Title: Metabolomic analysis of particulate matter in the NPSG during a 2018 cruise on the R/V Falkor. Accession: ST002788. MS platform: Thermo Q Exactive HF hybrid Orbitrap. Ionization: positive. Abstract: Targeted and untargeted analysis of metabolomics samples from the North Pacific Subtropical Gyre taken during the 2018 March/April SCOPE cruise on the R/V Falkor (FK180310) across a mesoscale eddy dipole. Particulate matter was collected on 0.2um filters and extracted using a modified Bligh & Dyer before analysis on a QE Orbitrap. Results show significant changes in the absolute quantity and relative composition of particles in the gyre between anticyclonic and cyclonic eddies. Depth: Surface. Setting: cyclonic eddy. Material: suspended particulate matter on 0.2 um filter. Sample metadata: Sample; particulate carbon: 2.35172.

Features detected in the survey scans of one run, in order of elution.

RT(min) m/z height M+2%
10.65 122.547 5.1e4 -
10.65 390.212 4.8e4 -
10.65 207.138 4.5e4 -
10.68 176.103 2.9e5 -
10.68 94.546 2.2e5 -
10.68 159.077 2.1e5 -
10.68 167.143 4.7e4 -
10.68 102.128 4.5e4 -
10.68 199.006 4.3e4 -
10.68 198.149 4.0e4 -
10.69 352.233 4.6e4 -
10.69 408.259 3.7e4 -
10.74 98.072 3.4e5 -
10.74 85.077 3.3e5 -
10.74 89.072 3.3e5 -
10.74 147.077 3.2e5 -
10.74 75.056 2.9e5 -
10.74 113.071 2.8e5 -
10.74 99.056 2.7e5 -
10.74 109.076 2.7e5 -
10.74 91.055 2.7e5 -
10.74 140.082 2.6e5 -
10.74 126.066 2.4e5 -
10.74 64.017 2.3e5 -
10.74 112.087 2.3e5 -
10.74 127.087 2.3e5 -
10.74 181.170 2.3e5 -
10.74 125.071 2.0e5 -
10.74 122.072 1.9e5 -
10.74 95.061 1.7e5 -
10.74 100.087 1.5e5 -
10.74 116.107 1.2e5 -
10.74 163.033 1.2e5 -
10.74 267.159 1.1e5 -
10.74 135.081 1.0e5 -
10.74 84.056 1.0e5 -
10.74 96.958 1.0e5 -
10.74 152.082 9.9e4 -
10.74 96.081 8.9e4 -
10.74 166.098 8.6e4 -
10.74 127.098 8.5e4 -
10.74 112.051 8.3e4 -
10.74 165.114 7.8e4 -
10.74 266.223 7.7e4 -
10.74 179.143 6.9e4 -
10.74 327.180 6.7e4 -
10.74 88.051 6.6e4 -
10.74 274.274 6.6e4 -
10.74 251.164 6.1e4 -
10.74 147.117 5.9e4 -
10.74 83.050 5.8e4 -
10.74 297.170 5.4e4 -
10.74 149.133 5.4e4 -
10.74 336.326 5.1e4 -
10.74 227.212 4.8e4 -
10.74 207.102 4.8e4 -
10.74 196.097 4.7e4 -
10.74 157.170 4.7e4 -
10.74 360.238 4.6e4 -
10.74 137.133 4.5e4 -
10.77 102.055 1.8e5 -
10.77 211.056 1.2e5 -
10.77 259.031 9.4e4 -
10.79 252.083 1.0e5 -
10.79 233.039 7.4e4 -
10.79 123.092 6.9e4 -
10.79 336.096 6.0e4 -
10.79 292.063 4.1e4 -
10.79 157.074 3.9e4 -
10.80 95.050 8.0e4 -
10.82 285.145 1.6e5 -
10.82 399.145 4.0e4 -
10.86 310.186 5.6e4 -
10.86 285.646 5.1e4 -
10.88 348.202 1.0e5 -
10.88 227.018 8.8e4 -
10.88 88.113 8.7e4 -
10.88 143.067 6.3e4 -
10.88 154.123 4.8e4 -
10.88 149.060 4.5e4 -
10.88 207.102 3.8e4 -
10.89 165.071 3.0e5 -
10.89 261.134 5.7e4 -
10.89 173.117 4.4e4 -
10.89 232.191 4.1e4 -
10.89 264.181 3.6e4 -
10.91 94.546 2.3e5 -
10.91 143.107 4.7e4 -
10.91 85.029 3.8e4 -
10.92 165.128 5.7e4 -
10.92 286.165 4.0e4 -
10.92 285.133 3.9e4 -
10.94 350.217 9.3e4 -
10.94 360.150 4.9e4 -
10.94 337.205 4.0e4 -
10.94 96.045 3.9e4 -
10.94 101.985 3.6e4 -
10.96 377.146 1.4e5 -
10.96 371.187 9.3e4 -
10.96 304.212 4.1e4 -
10.97 418.160 1.3e5 -
10.97 186.113 8.0e4 -
10.97 270.012 4.8e4 -
10.97 325.202 4.6e4 -
10.97 313.044 4.5e4 -
10.97 189.076 4.3e4 -
10.97 279.159 4.3e4 -
10.97 327.180 3.8e4 -
10.97 83.018 3.7e4 -
10.99 162.076 5.9e4 -
10.99 275.149 3.9e4 -
11.00 88.040 1.2e5 -
11.00 219.023 4.8e4 -
11.00 108.081 4.4e4 -
11.02 95.050 8.1e4 -
11.02 238.067 6.0e4 -
11.02 410.239 4.0e4 -
11.03 94.546 2.4e5 -
11.03 175.083 1.4e5 -
11.03 197.041 9.5e4 -
11.03 142.123 3.7e4 -
11.05 76.076 3.8e4 -
11.08 206.103 5.2e4 -
11.08 336.326 3.7e4 -
11.09 184.105 4.2e4 -
11.09 264.090 3.9e4 -
11.09 139.087 3.6e4 -
11.11 149.060 5.0e4 -
11.13 316.212 5.2e4 -
11.13 226.108 3.9e4 -
11.14 143.055 5.0e4 -
11.14 304.212 4.2e4 -
11.14 138.100 3.9e4 -
11.14 236.149 3.8e4 -
11.16 236.113 6.3e4 -
11.16 131.107 3.6e4 -
11.17 352.233 4.9e4 -
11.19 335.189 3.6e4 -
11.22 264.181 4.0e4 -
11.23 75.100 3.7e4 -
11.26 239.022 2.4e5 -
11.26 176.067 4.8e4 -
11.26 199.006 4.7e4 -
11.26 196.097 4.6e4 -
11.28 197.009 2.9e5 -
11.28 411.989 1.1e5 -
11.28 436.254 4.4e4 -
11.28 253.180 4.2e4 -
11.28 327.180 3.8e4 -
11.29 199.042 2.6e5 -
11.29 94.546 2.1e5 -
11.29 90.092 6.6e4 -
11.29 138.055 4.4e4 -
11.29 97.040 4.4e4 -
11.29 166.144 4.0e4 -
11.29 153.102 3.6e4 -
11.31 95.050 8.0e4 -
11.31 272.150 4.1e4 -
11.32 173.117 3.9e4 -
11.37 275.149 4.3e4 -
11.37 214.144 3.8e4 -
11.39 165.114 4.0e4 -
11.40 226.047 5.1e4 -
11.40 267.977 3.8e4 -
11.40 222.149 3.6e4 -
11.42 94.546 2.3e5 -
11.42 313.164 4.2e4 -
11.43 173.993 4.2e4 -
11.43 186.055 3.6e4 -
11.45 207.102 4.3e4 -
11.45 88.051 4.1e4 -
11.45 96.089 3.7e4 -
11.46 227.082 1.0e5 -
11.46 111.040 4.8e4 -
11.46 198.008 4.6e4 -
11.46 85.077 4.1e4 -
11.46 331.175 3.7e4 -
11.48 198.149 4.3e4 -
11.48 310.311 4.2e4 -
11.48 390.212 4.0e4 -
11.48 285.133 4.0e4 -
11.48 226.108 3.8e4 -
11.48 152.082 3.7e4 -
11.49 223.057 5.0e4 -
11.49 138.055 4.5e4 -
11.49 207.138 4.4e4 -
11.49 98.985 3.7e4 -
11.51 271.116 4.7e4 -
11.51 270.012 4.3e4 -
11.53 140.021 6.9e4 -
11.53 608.089 4.8e4 -
11.54 269.035 9.5e4 -
11.54 228.131 4.7e4 -
11.54 221.117 4.5e4 -
11.56 102.128 3.9e4 -
11.56 396.970 3.7e4 -
11.59 173.031 9.2e4 -
11.59 187.144 6.3e4 -
11.59 108.081 4.3e4 -
11.59 214.144 4.3e4 -
11.59 225.123 4.1e4 -
11.60 221.023 8.5e4 -
11.60 200.042 7.0e4 -
11.60 264.181 4.2e4 -
11.60 313.144 4.2e4 -
11.62 143.011 4.8e4 -
11.62 103.051 4.1e4 -
11.62 272.150 4.0e4 -
11.63 98.995 3.7e4 -
11.68 167.154 4.5e4 -
11.71 97.040 3.6e4 -
11.76 94.546 2.2e5 -
11.76 232.140 5.3e4 -
11.79 329.159 4.0e4 -
11.80 240.022 1.1e5 -
11.80 232.191 4.1e4 -
11.80 275.149 3.6e4 -
11.82 271.008 4.6e4 -
11.82 227.212 3.8e4 -
11.83 95.050 7.6e4 -
11.86 94.546 2.0e5 -
11.86 390.212 3.8e4 -
11.86 264.181 3.8e4 -
11.86 410.239 3.8e4 -
11.88 100.087 3.8e4 -
11.90 303.959 4.7e4 -
11.90 198.149 4.0e4 -
11.91 396.970 3.6e4 -
11.93 182.024 5.1e4 -
11.94 76.076 3.9e4 -
11.96 118.123 5.4e4 -
12.00 153.033 4.1e4 -
12.02 218.103 3.8e4 -
12.02 360.238 3.7e4 -
12.03 237.987 2.2e5 -
12.03 94.546 2.0e5 -
12.03 142.054 1.4e5 -
12.03 219.989 7.7e4 -
12.03 165.064 7.0e4 -
12.03 152.047 3.8e4 -
12.03 376.197 3.6e4 -
12.05 349.055 6.7e4 -
12.05 179.997 5.8e4 -
12.05 294.155 4.2e4 -
12.05 175.112 3.7e4 -
12.05 308.207 3.6e4 -
12.06 84.012 2.5e5 -
12.06 160.097 4.3e4 -
12.06 332.170 3.9e4 -
12.06 410.239 3.8e4 -
12.09 103.051 3.9e4 -
12.14 95.050 7.0e4 -
12.16 167.143 4.3e4 -
12.19 143.011 3.8e4 -
12.20 95.049 6.8e4 -
12.20 96.045 4.0e4 -
12.20 192.062 3.6e4 -
12.22 236.953 7.4e4 -
12.22 142.002 5.6e4 -
12.22 244.935 4.5e4 -
12.23 231.983 8.6e4 -
12.23 184.105 3.7e4 -
12.25 352.233 4.0e4 -
12.29 223.987 6.7e4 -
12.29 143.030 6.6e4 -
12.31 160.013 5.1e4 -
12.31 242.020 3.8e4 -
12.32 238.988 9.2e4 -
12.32 140.079 3.8e4 -
12.32 378.249 3.7e4 -
12.34 177.055 3.7e4 -
12.35 94.547 2.0e5 -
12.35 136.076 4.1e4 -
12.37 373.094 3.6e4 -
12.39 406.244 4.4e4 -
12.39 178.963 4.1e4 -
12.39 166.144 3.7e4 -
12.43 241.019 1.0e5 -
12.43 239.985 9.6e4 -
12.43 207.138 4.0e4 -
12.43 396.970 3.9e4 -
12.43 98.995 3.7e4 -
12.45 155.982 2.1e5 -
12.45 143.107 4.4e4 -
12.45 96.089 3.8e4 -
12.48 195.975 6.1e4 -
12.48 418.244 3.8e4 -
12.51 173.993 4.2e4 -
12.52 316.176 4.7e4 -
12.54 139.087 3.8e4 -
12.55 199.181 3.7e4 -
12.55 244.191 3.6e4 -
12.57 94.546 2.1e5 -
12.57 403.135 5.6e4 -
12.57 253.180 3.8e4 -
12.57 264.181 3.6e4 -
12.58 95.050 8.0e4 -
12.58 131.107 3.8e4 -
12.58 96.045 3.7e4 -
12.62 157.029 4.8e4 -
12.63 253.965 4.3e4 -
12.65 76.076 2.3e5 -
12.65 101.071 2.1e5 -
12.65 186.944 1.8e5 -
12.65 85.077 1.2e5 -
12.65 131.082 7.6e4 -
12.65 140.082 6.2e4 -
12.65 88.051 4.8e4 -
12.65 75.100 3.7e4 -
12.69 101.985 4.0e4 -
12.69 334.222 3.8e4 -
12.71 102.022 2.1e5 -
12.71 118.035 1.3e5 -
12.71 436.254 5.0e4 -
12.71 337.205 4.1e4 -
12.72 94.546 2.2e5 -
12.75 184.105 4.0e4 -
12.78 272.150 4.3e4 -
12.78 199.181 4.0e4 -
12.81 165.064 4.9e4 -
12.83 152.047 4.6e4 -
12.83 143.067 4.5e4 -
12.85 369.051 1.1e5 -
12.88 282.970 8.1e4 -
12.88 223.945 6.5e4 -
12.89 224.979 3.1e5 -
12.89 285.030 6.3e4 -
12.89 220.154 3.8e4 -
12.89 136.076 3.6e4 -
12.91 413.987 5.9e4 -
12.91 286.001 3.9e4 -
12.92 95.050 8.7e4 -
12.92 281.920 7.8e4 -
12.92 161.096 6.6e4 -
12.92 258.955 5.3e4 -
12.92 141.001 4.7e4 -
12.92 192.102 3.9e4 -
12.92 287.149 3.6e4 -
12.94 384.934 1.2e5 -
12.94 421.902 1.0e5 -
12.94 158.154 8.8e4 -
12.94 172.133 4.8e4 -
12.94 165.114 4.2e4 -
12.94 357.191 4.0e4 -
12.94 275.149 3.7e4 -
12.95 422.898 1.2e5 -
12.95 253.144 9.5e4 -
12.95 130.159 7.7e4 -
12.95 60.058 5.7e4 -
12.95 105.954 4.2e4 -
12.97 336.326 5.0e4 -
12.97 178.123 4.6e4 -
12.97 327.180 4.0e4 -
12.97 203.092 3.9e4 -
12.97 226.107 3.8e4 -
12.97 130.967 3.8e4 -
12.98 94.546 2.6e5 -
12.98 177.948 8.4e4 -
12.98 397.914 4.3e4 -
12.98 184.105 4.0e4 -
13.00 367.971 2.0e5 -
13.00 236.985 1.8e5 -
13.00 368.905 9.8e4 -
13.00 294.938 8.9e4 -
13.00 827.946 6.2e4 -
13.00 280.958 5.6e4 -
13.00 262.034 5.1e4 -
13.01 420.901 2.8e5 -
13.01 496.866 2.2e5 -
13.01 369.944 1.0e5 -
13.01 345.989 1.0e5 -
13.01 368.958 7.4e4 -
13.01 354.924 6.7e4 -
13.01 711.991 6.1e4 -
13.01 710.994 5.2e4 -
13.01 563.893 4.1e4 -
13.03 594.002 2.7e5 -
13.03 114.559 1.9e5 -
13.03 370.939 1.8e5 -
13.03 535.507 1.7e5 -
13.03 369.955 1.1e5 -
13.03 310.953 7.2e4 -
13.03 713.888 6.7e4 -
13.03 177.054 6.6e4 -
13.03 577.974 6.3e4 -
13.03 823.492 6.1e4 -
13.04 575.977 2.4e5 -
13.04 232.991 1.9e5 -
13.04 880.489 1.8e5 30
13.04 584.913 1.4e5 -
13.04 103.051 1.1e5 -
13.04 765.994 7.3e4 -
13.04 814.902 7.0e4 -
13.04 510.846 7.0e4 -
13.04 117.091 7.0e4 -
13.04 596.997 6.5e4 -
13.04 708.498 6.3e4 -
13.04 817.948 6.1e4 -
13.04 815.858 5.7e4 -
13.04 690.970 5.5e4 -
